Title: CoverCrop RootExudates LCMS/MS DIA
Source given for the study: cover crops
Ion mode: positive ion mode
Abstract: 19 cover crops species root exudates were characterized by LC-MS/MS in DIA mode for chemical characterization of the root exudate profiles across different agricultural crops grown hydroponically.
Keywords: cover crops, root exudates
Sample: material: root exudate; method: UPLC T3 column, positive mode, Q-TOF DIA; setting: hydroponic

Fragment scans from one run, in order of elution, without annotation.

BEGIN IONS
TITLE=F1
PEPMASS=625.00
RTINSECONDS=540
343.225 100
284.332 29
344.228 22
439.230 19
285.335 6
440.233 4
343.412 4
279.095 3
345.231 2
84.960 2
98.984 2
END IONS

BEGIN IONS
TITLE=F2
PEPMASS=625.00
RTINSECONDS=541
343.225 100
284.332 28
439.230 25
344.228 21
98.984 7
285.335 5
440.234 5
289.155 5
343.412 3
319.225 3
279.093 3
84.960 3
529.241 3
201.047 2
283.263 2
597.288 2
262.218 2
END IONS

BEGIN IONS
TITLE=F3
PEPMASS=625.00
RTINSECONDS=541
343.224 100
439.230 38
284.332 30
98.984 22
344.228 20
289.155 17
440.234 8
285.335 6
529.241 5
296.294 5
279.094 5
319.224 5
201.046 5
84.960 4
80.974 4
283.263 3
262.217 3
343.412 3
END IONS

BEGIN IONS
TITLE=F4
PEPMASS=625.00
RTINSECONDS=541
343.225 100
98.984 69
439.230 68
289.154 59
284.332 39
344.228 19
296.295 17
80.974 15
440.234 15
529.241 11
319.225 9
279.094 8
84.960 8
285.335 8
201.047 8
290.158 7
283.264 5
262.216 5
END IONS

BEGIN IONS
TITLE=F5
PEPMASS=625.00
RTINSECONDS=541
98.985 100
289.155 95
439.231 65
343.225 55
284.332 29
80.974 23
296.295 23
440.234 14
290.158 12
344.229 11
529.241 11
279.094 9
319.225 9
84.960 8
201.047 8
283.264 6
285.336 5
262.217 5
END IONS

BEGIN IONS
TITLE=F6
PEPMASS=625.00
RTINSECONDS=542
98.985 100
289.155 99
439.231 49
343.225 32
296.295 23
80.974 23
284.332 18
290.158 12
440.234 10
529.242 8
279.094 6
344.228 6
319.225 6
84.960 6
201.046 6
283.264 5
136.931 4
249.057 4
END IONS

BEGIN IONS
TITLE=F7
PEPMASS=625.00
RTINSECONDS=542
289.154 100
98.984 99
439.230 38
343.224 33
296.295 22
80.974 21
284.331 12
290.158 12
440.234 8
344.228 7
529.240 6
84.960 6
319.224 6
279.093 6
201.046 5
136.931 4
454.293 4
283.264 4
END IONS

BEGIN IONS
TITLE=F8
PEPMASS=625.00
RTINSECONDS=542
98.984 100
289.154 97
343.224 64
439.230 37
296.295 24
80.974 21
344.228 13
290.158 12
284.331 10
279.094 7
440.234 7
529.242 7
201.047 7
84.960 6
319.225 5
297.299 5
605.387 5
233.091 4
END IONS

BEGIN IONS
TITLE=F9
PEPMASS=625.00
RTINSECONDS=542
343.224 100
98.984 68
289.154 65
439.230 26
344.228 22
296.295 20
80.974 14
290.158 8
284.332 8
440.234 5
279.093 5
529.241 5
605.388 5
84.960 5
201.046 5
271.204 4
321.144 4
297.299 4
END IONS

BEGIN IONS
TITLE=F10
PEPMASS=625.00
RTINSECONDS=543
343.225 100
98.985 28
289.155 25
344.228 21
439.231 13
296.295 11
80.974 6
271.203 4
605.388 4
321.144 4
284.331 4
279.094 3
343.413 3
290.159 3
440.234 3
84.960 3
201.047 3
367.152 3
END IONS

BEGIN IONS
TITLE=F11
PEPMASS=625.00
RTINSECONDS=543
343.225 100
344.228 23
98.984 12
289.155 10
439.231 8
296.295 7
271.204 5
343.412 4
321.145 4
367.153 3
605.387 3
80.974 3
345.231 3
149.132 2
284.332 2
201.047 2
279.093 2
END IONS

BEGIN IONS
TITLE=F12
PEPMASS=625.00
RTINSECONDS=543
343.225 100
344.228 24
439.230 7
98.984 6
271.203 5
289.155 4
296.295 4
343.412 4
367.153 4
321.144 3
605.388 3
149.133 3
345.231 2
END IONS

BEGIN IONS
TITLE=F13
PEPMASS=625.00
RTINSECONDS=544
343.225 100
344.228 22
367.153 12
439.231 7
605.387 6
271.204 5
361.136 5
343.412 4
149.133 3
279.094 2
345.231 2
98.985 2
END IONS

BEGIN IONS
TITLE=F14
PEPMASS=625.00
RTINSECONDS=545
343.225 100
344.229 21
367.153 17
439.231 9
605.387 8
361.136 8
271.204 5
343.412 3
279.093 3
149.133 3
201.047 3
368.156 3
606.390 3
98.984 2
84.960 2
345.232 2
319.225 2
END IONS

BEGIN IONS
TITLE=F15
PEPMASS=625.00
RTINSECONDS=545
343.225 100
367.153 28
344.228 21
605.387 15
361.136 13
439.230 13
279.094 5
271.203 5
606.390 4
201.046 4
84.960 4
368.156 4
98.984 4
369.161 3
149.133 3
319.226 3
343.412 3
440.235 3
END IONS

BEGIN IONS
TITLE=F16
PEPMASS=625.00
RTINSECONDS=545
343.225 100
367.153 48
605.388 30
439.231 23
361.137 21
344.229 20
606.392 9
279.094 8
201.047 8
84.960 7
368.156 7
369.162 6
98.984 6
319.225 6
523.253 5
440.235 5
289.156 4
271.205 4
END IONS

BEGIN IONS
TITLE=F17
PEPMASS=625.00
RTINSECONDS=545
343.224 100
367.153 78
605.387 59
439.231 44
361.136 35
344.227 20
606.391 17
201.047 16
279.094 14
84.960 13
368.156 12
523.252 11
98.984 10
440.234 10
319.225 10
401.194 10
369.162 8
262.217 7
END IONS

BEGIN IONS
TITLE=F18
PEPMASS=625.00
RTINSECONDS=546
367.152 100
605.387 83
343.225 81
439.230 75
361.136 41
606.391 26
279.094 25
201.047 22
84.960 19
440.236 17
523.251 16
368.156 16
401.194 15
358.237 15
344.228 15
319.226 14
98.984 14
262.218 11
END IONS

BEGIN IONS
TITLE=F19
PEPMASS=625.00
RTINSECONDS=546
605.387 100
439.230 95
367.152 90
343.224 49
361.135 36
606.390 30
279.094 28
201.047 25
440.234 21
84.960 21
523.251 20
358.236 19
401.194 15
319.225 14
368.158 14
341.208 13
98.984 12
262.217 12
END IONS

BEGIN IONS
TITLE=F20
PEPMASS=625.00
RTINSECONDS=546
605.387 100
439.231 99
367.153 70
343.224 31
606.390 30
361.136 25
279.094 25
201.047 23
523.253 20
440.235 20
84.960 19
358.235 19
401.194 14
319.224 14
341.208 12
98.985 12
368.156 10
262.216 9
END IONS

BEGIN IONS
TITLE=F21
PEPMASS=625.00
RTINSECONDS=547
605.387 100
439.230 98
367.152 52
606.390 29
523.252 23
201.047 21
343.224 21
279.094 21
361.136 20
440.234 19
84.960 18
358.235 16
341.207 15
319.225 14
98.985 10
401.195 9
262.216 9
100.076 9
END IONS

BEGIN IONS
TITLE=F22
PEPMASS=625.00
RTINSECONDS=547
605.386 100
439.230 95
367.152 41
606.390 28
201.047 24
279.094 23
523.252 21
84.960 21
440.234 20
341.207 18
343.225 18
361.135 16
319.226 15
358.235 12
98.984 10
262.216 9
529.240 9
357.148 8
END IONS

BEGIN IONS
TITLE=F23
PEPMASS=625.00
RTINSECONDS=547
605.387 100
439.230 96
367.153 32
606.390 31
279.094 26
201.047 21
523.252 20
440.232 20
84.960 19
341.208 18
343.224 17
319.225 13
415.208 13
361.134 10
529.240 10
262.217 10
357.149 10
358.236 9
END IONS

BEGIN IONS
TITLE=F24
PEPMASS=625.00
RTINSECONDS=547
439.230 100
605.386 98
606.390 29
415.209 28
367.152 24
279.094 24
201.046 22
84.960 21
440.235 21
341.208 20
343.224 19
319.224 16
523.252 16
529.241 13
98.985 11
262.217 11
361.137 11
357.149 10
END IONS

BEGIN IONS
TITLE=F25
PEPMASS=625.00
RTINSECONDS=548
439.230 100
605.387 96
415.209 49
606.391 27
343.224 23
440.235 22
84.960 22
279.093 21
201.047 21
367.153 18
529.241 17
341.208 16
319.225 15
416.211 10
523.251 10
262.217 9
357.149 9
264.234 9
END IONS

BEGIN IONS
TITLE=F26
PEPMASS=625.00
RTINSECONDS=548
439.230 100
605.387 85
415.209 65
343.224 27
606.390 23
201.047 21
84.960 21
440.233 20
279.094 20
529.241 19
416.213 15
319.224 14
341.208 13
367.152 13
401.193 9
100.076 9
523.252 9
357.148 9
END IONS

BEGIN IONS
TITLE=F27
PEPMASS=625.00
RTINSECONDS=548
439.230 100
415.209 75
605.387 75
343.224 30
529.241 21
201.047 21
440.234 20
279.094 20
606.391 19
84.960 18
416.213 17
319.224 15
367.154 12
401.193 11
341.210 10
357.147 10
262.217 9
98.985 9
END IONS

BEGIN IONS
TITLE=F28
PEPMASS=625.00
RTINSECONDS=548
439.230 100
415.209 77
605.386 64
343.225 32
529.241 25
279.094 24
440.235 21
201.047 21
84.960 19
606.391 18
416.212 17
319.225 16
401.194 14
341.208 13
357.148 10
264.233 10
523.252 9
98.985 9
END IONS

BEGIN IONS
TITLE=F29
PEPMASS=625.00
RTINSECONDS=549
439.230 100
415.209 63
605.386 55
343.225 33
529.241 25
440.234 21
201.047 20
279.094 19
84.960 17
401.193 16
606.391 15
319.224 15
416.213 15
525.267 10
523.252 10
357.147 10
341.210 10
100.075 8
END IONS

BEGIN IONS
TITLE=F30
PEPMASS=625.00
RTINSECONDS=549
439.230 100
605.386 46
343.225 34
415.209 34
279.093 24
401.193 23
529.240 22
84.960 22
201.047 22
525.269 21
440.235 21
319.225 15
606.390 12
523.251 12
341.209 12
438.190 11
210.086 11
357.147 10
END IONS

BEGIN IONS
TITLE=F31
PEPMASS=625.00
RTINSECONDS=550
439.230 100
605.387 42
343.224 39
525.267 27
401.193 27
415.209 25
529.240 25
279.093 25
201.046 24
84.960 22
319.224 19
440.233 18
210.087 16
357.148 14
523.252 13
606.391 12
341.208 11
438.190 10
END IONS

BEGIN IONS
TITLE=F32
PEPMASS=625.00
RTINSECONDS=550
439.230 100
343.225 46
605.386 36
525.267 35
401.194 29
529.240 29
279.094 27
201.047 27
84.960 24
210.087 22
440.234 21
319.225 20
415.208 20
357.147 14
438.189 12
341.209 12
100.076 11
264.232 11
END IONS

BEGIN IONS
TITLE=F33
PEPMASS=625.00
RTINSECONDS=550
439.230 100
343.224 57
525.266 44
529.241 36
605.387 32
279.092 30
84.960 30
201.047 27
210.087 27
401.193 24
415.210 24
319.224 22
440.234 21
357.148 17
321.240 14
100.076 13
299.163 12
262.217 11
END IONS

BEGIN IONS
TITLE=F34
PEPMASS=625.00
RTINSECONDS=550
439.231 100
343.224 76
525.266 54
529.241 52
279.094 42
201.047 42
210.087 35
84.960 35
605.387 32
415.208 31
319.225 27
401.194 23
440.234 18
357.149 18
321.241 16
100.076 16
264.232 14
344.229 14
END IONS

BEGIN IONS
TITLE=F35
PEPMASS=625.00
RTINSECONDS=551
439.231 100
343.224 82
529.241 70
525.267 69
201.048 48
279.094 47
210.087 46
415.211 44
84.960 41
319.224 31
605.387 30
401.193 20
526.272 19
321.240 19
440.235 18
357.147 18
530.245 17
100.076 17
END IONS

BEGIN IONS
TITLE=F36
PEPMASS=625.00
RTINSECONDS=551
439.230 100
343.224 88
529.241 84
525.268 82
210.087 56
279.094 49
415.209 47
201.047 46
84.960 45
319.224 34
605.388 28
526.272 25
321.240 23
530.245 21
357.148 21
440.234 21
264.232 20
333.205 18
END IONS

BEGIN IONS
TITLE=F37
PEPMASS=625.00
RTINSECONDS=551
529.241 100
525.268 89
343.225 84
439.231 84
210.087 59
84.960 47
201.046 46
279.094 45
415.209 40
319.224 37
459.354 25
530.247 24
605.388 24
526.273 23
100.076 22
357.147 21
321.240 21
264.233 20
END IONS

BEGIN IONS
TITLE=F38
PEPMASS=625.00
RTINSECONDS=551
529.241 100
525.268 84
439.231 79
343.225 68
210.087 55
279.094 42
201.047 41
84.960 38
459.355 36
319.224 33
415.209 30
530.244 26
100.076 20
526.272 20
264.232 20
321.239 19
440.234 18
357.147 18
END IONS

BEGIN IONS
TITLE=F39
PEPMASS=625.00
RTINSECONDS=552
529.241 100
439.230 76
525.268 71
343.224 66
459.355 46
210.086 45
279.094 42
201.047 41
84.960 39
319.225 34
365.137 26
530.244 24
264.232 21
321.240 20
526.272 19
415.209 18
611.304 18
100.076 15
END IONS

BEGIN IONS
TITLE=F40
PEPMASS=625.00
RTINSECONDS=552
529.241 100
439.230 91
525.268 71
343.225 67
459.356 48
210.087 44
365.137 40
279.094 39
201.047 38
84.960 37
319.224 30
530.245 24
611.305 24
264.233 22
440.236 21
321.240 19
526.272 18
401.194 17
END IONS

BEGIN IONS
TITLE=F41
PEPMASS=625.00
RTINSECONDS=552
439.230 100
529.241 89
343.224 59
525.267 52
365.136 52
279.094 38
459.355 36
210.087 35
84.960 34
201.047 33
319.225 25
611.304 25
530.243 22
440.234 19
264.232 19
236.201 17
321.240 17
130.159 16
END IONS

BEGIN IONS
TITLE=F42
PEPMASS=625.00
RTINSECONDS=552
439.230 100
529.241 77
343.225 59
365.136 54
525.267 45
279.093 30
84.960 30
201.047 29
210.087 26
319.224 25
611.303 25
459.356 22
401.195 19
440.234 19
530.245 19
236.201 17
264.232 16
344.229 14
END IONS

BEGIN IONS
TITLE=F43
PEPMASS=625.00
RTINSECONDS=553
439.231 100
529.241 75
343.224 62
365.136 55
525.268 40
279.094 29
201.047 28
84.960 27
611.304 26
210.086 22
440.235 21
319.226 21
530.245 19
401.194 18
236.202 18
264.233 16
321.242 13
459.357 13
END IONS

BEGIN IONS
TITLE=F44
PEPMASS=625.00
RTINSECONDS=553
439.230 100
529.241 71
343.225 67
365.136 50
525.268 39
201.047 30
279.093 29
611.304 28
84.960 28
210.087 25
319.225 23
530.244 19
440.234 19
236.202 15
401.194 15
264.233 14
344.229 13
100.076 12
END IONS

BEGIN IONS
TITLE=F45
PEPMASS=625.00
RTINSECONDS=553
439.231 100
343.225 87
529.241 87
525.266 49
365.136 47
84.960 35
611.305 34
210.086 32
201.047 32
279.094 30
319.225 27
530.244 24
440.233 21
264.232 19
100.076 16
344.228 15
321.239 14
401.195 13
END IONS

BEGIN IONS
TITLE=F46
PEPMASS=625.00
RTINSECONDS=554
343.225 100
529.242 99
439.230 86
525.269 61
279.095 39
365.137 39
201.047 38
84.960 38
611.305 35
319.225 34
210.087 33
530.245 22
264.233 21
344.228 20
100.076 17
440.236 17
523.253 15
301.077 15
END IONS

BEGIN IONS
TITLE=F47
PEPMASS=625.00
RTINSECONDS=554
343.225 100
529.242 71
439.231 54
525.268 48
279.094 37
611.304 33
319.225 33
201.047 31
84.960 30
210.087 27
344.228 19
365.137 19
264.232 19
530.244 16
523.252 15
276.233 14
100.076 14
440.235 12
END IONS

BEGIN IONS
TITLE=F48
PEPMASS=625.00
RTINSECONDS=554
343.225 100
529.241 48
525.268 38
439.231 34
279.094 32
201.047 31
319.226 29
611.304 28
84.960 27
344.229 22
210.086 19
264.233 16
523.252 14
415.211 13
100.076 11
530.245 11
301.076 11
98.962 11
END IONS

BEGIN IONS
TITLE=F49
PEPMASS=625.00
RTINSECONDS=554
343.225 100
529.241 26
319.226 24
525.268 24
201.047 22
279.094 21
439.231 21
344.228 20
611.304 19
415.209 19
84.960 19
523.252 13
210.087 11
264.232 11
276.233 9
100.076 8
301.077 8
321.239 8
END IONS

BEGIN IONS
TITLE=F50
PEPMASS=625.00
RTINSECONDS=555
343.225 100
415.210 28
344.228 20
319.225 19
279.094 18
439.230 17
525.267 16
529.241 16
201.047 15
611.304 14
84.960 14
523.253 10
264.233 8
210.087 7
100.076 7
276.234 7
297.280 6
416.213 6
END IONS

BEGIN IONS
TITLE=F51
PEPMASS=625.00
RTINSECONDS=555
343.225 100
415.210 42
344.228 21
439.232 19
319.226 18
201.047 15
279.095 15
84.960 13
529.242 12
525.266 10
611.304 10
416.213 10
523.252 8
264.232 8
297.279 7
276.233 6
100.076 6
98.962 5
END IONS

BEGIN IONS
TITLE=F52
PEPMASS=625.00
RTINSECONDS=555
343.225 100
415.210 59
344.228 20
439.230 19
319.225 15
279.094 14
84.960 14
201.047 13
416.213 13
529.241 13
525.267 10
611.306 9
264.232 8
523.252 7
297.278 7
357.204 7
276.233 6
100.076 6
END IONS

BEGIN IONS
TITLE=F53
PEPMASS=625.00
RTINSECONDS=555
343.225 100
415.209 86
439.230 23
416.213 20
344.228 19
529.241 17
279.094 16
84.960 15
319.225 15
201.046 15
525.267 10
611.303 9
523.253 9
264.232 9
251.144 8
100.076 7
276.233 7
297.280 7
END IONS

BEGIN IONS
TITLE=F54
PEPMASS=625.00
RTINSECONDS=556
415.209 100
343.224 78
439.230 22
416.212 22
529.241 21
344.228 17
279.094 16
158.154 16
84.960 15
201.047 14
319.224 14
525.266 11
611.304 10
264.232 9
251.144 9
357.148 8
100.076 7
523.253 6
END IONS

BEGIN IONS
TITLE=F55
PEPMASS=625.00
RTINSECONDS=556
415.209 100
343.225 48
158.154 27
416.212 23
529.241 21
439.230 17
201.047 14
84.960 13
279.094 13
319.227 12
344.228 11
357.147 10
240.233 10
611.305 9
525.268 9
251.144 8
264.232 8
276.233 8
END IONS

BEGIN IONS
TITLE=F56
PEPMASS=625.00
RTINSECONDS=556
415.210 100
158.154 48
343.225 32
416.213 23
529.241 22
357.148 17
240.233 14
201.047 13
84.960 13
439.231 13
279.095 13
319.225 10
611.305 10
264.233 9
525.267 9
251.145 9
276.233 7
100.077 6
END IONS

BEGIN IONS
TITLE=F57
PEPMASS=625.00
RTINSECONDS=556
415.210 100
158.154 72
357.147 26
416.213 23
240.233 21
529.242 21
343.224 20
201.047 15
279.094 15
84.960 12
439.232 11
611.305 10
319.224 10
351.130 10
264.232 9
525.267 9
276.234 7
251.143 7
END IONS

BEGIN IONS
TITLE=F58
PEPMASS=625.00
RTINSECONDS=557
415.210 100
158.154 94
357.147 44
240.233 28
416.213 22
529.241 20
351.131 17
279.095 16
84.960 16
343.224 14
201.047 14
319.225 11
264.233 11
611.305 10
525.269 9
276.235 9
159.158 9
439.232 9
END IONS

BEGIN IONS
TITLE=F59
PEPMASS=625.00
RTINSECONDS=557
158.154 100
415.210 75
357.148 59
240.233 31
351.130 22
416.213 18
279.094 17
201.047 16
529.241 15
84.960 14
319.224 11
392.158 11
264.232 10
358.151 10
523.253 9
611.304 9
159.158 9
343.225 9
END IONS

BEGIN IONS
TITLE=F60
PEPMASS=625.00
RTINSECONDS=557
158.154 100
357.147 80
415.209 72
351.130 34
240.232 33
279.094 20
201.047 20
84.960 17
392.157 16
416.213 15
529.240 15
358.151 14
313.235 13
319.225 13
264.232 13
611.304 11
276.233 11
100.076 10
END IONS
